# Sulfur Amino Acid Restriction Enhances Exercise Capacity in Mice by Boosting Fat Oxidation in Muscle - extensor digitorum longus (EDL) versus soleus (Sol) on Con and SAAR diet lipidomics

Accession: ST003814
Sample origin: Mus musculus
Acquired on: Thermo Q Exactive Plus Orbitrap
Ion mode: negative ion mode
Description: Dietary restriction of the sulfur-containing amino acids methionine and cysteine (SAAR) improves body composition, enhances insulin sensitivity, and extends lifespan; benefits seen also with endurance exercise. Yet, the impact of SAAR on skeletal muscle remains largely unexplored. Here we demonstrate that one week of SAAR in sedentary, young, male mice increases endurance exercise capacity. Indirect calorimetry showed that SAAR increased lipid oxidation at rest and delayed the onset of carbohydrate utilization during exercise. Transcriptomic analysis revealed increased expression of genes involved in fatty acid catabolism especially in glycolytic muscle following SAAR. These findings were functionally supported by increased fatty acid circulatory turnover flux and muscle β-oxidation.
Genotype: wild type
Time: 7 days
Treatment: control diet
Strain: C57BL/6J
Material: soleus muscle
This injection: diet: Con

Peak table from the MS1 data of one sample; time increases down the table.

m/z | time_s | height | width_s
396.320 | 498 | 1.2e5 | 22
413.195 | 498 | 1.1e5 | 8
355.286 | 500 | 3.3e5 | 15
553.411 | 500 | 1.3e5 | 41
523.400 | 500 | 1.2e5 | 25
624.353 | 500 | 9.6e4 | 8
211.170 | 501 | 4.7e5 | 13
457.366 | 501 | 3.1e5 | 8
355.204 | 501 | 2.8e5 | 10
331.228 | 501 | 2.8e5 | 24
752.488 | 501 | 2.2e5 | 7
526.294 | 501 | 1.9e5 | 11
393.301 | 501 | 1.3e5 | 53
377.086 | 501 | 1.2e5 | 79
307.228 | 503 | 8.6e5 | 11
530.302 | 503 | 7.5e5 | 10
395.317 | 503 | 6.0e5 | 21
540.331 | 503 | 3.9e5 | 10
407.317 | 503 | 3.6e5 | 13
554.763 | 503 | 2.8e5 | 11
569.223 | 503 | 1.7e5 | 7
541.411 | 503 | 1.6e5 | 18
612.306 | 503 | 1.5e5 | 10
792.577 | 503 | 1.2e5 | 10
800.356 | 503 | 1.1e5 | 8
794.592 | 503 | 1.0e5 | 8
277.166 | 504 | 7.3e5 | 8
224.028 | 504 | 5.3e5 | 10
225.025 | 504 | 3.7e5 | 8
718.353 | 504 | 3.5e5 | 10
251.129 | 504 | 3.2e5 | 10
557.321 | 504 | 2.6e5 | 11
240.059 | 504 | 1.6e5 | 8
299.223 | 505 | 5.7e5 | 13
497.093 | 505 | 2.5e5 | 8
423.348 | 505 | 2.5e5 | 11
413.328 | 505 | 2.4e5 | 13
357.208 | 505 | 2.1e5 | 7
511.401 | 505 | 1.7e5 | 14
323.259 | 505 | 1.6e5 | 31
664.383 | 505 | 1.3e5 | 15
390.269 | 505 | 1.2e5 | 7
241.057 | 505 | 1.2e5 | 8
536.300 | 505 | 1.0e5 | 10
337.275 | 507 | 9.3e5 | 10
411.348 | 507 | 3.1e5 | 10
453.359 | 507 | 2.8e5 | 28
365.306 | 507 | 9.9e4 | 28
489.260 | 508 | 7.9e5 | 14
341.306 | 508 | 5.0e5 | 8
341.213 | 508 | 3.0e5 | 11
427.343 | 508 | 2.8e5 | 17
345.244 | 508 | 2.2e5 | 32
235.170 | 508 | 1.7e5 | 24
421.333 | 508 | 1.5e5 | 14
411.179 | 508 | 1.2e5 | 7
490.017 | 508 | 9.9e4 | 6
339.089 | 512 | 9.6e4 | 7
345.207 | 514 | 7.1e5 | 11
428.337 | 514 | 3.9e5 | 11
687.412 | 514 | 3.5e5 | 8
421.294 | 514 | 2.7e5 | 11
662.366 | 514 | 2.6e5 | 10
395.244 | 514 | 2.5e5 | 17
598.373 | 514 | 1.8e5 | 8
375.267 | 514 | 1.7e5 | 10
441.359 | 514 | 1.6e5 | 17
723.389 | 514 | 1.4e5 | 8
750.408 | 514 | 1.4e5 | 10
556.318 | 514 | 1.2e5 | 13
412.342 | 514 | 1.0e5 | 11
269.155 | 514 | 9.6e4 | 7
506.326 | 515 | 2.0e5 | 8
460.284 | 517 | 3.8e5 | 10
351.291 | 517 | 2.1e5 | 13
960.546 | 517 | 1.2e5 | 50
391.285 | 517 | 1.1e5 | 13
291.197 | 518 | 1.5e5 | 11
341.270 | 519 | 3.0e5 | 17
264.161 | 519 | 1.3e5 | 18
303.233 | 519 | 1.2e5 | 13
472.328 | 519 | 9.5e4 | 11
355.322 | 521 | 2.6e5 | 13
493.390 | 521 | 1.2e5 | 30
506.289 | 522 | 3.1e5 | 9
205.160 | 522 | 3.0e5 | 9
223.170 | 522 | 2.6e5 | 18
671.417 | 522 | 1.9e5 | 10
707.395 | 522 | 9.6e4 | 10
538.352 | 524 | 3.4e5 | 10
343.228 | 524 | 2.5e5 | 18
333.244 | 524 | 2.5e5 | 13
297.077 | 524 | 9.5e4 | 31
365.233 | 525 | 3.3e5 | 10
540.368 | 525 | 3.0e5 | 11
585.218 | 525 | 1.5e5 | 9
497.385 | 527 | 4.7e5 | 14
568.363 | 527 | 4.1e5 | 10
380.223 | 527 | 3.8e5 | 9
353.174 | 527 | 2.7e5 | 10
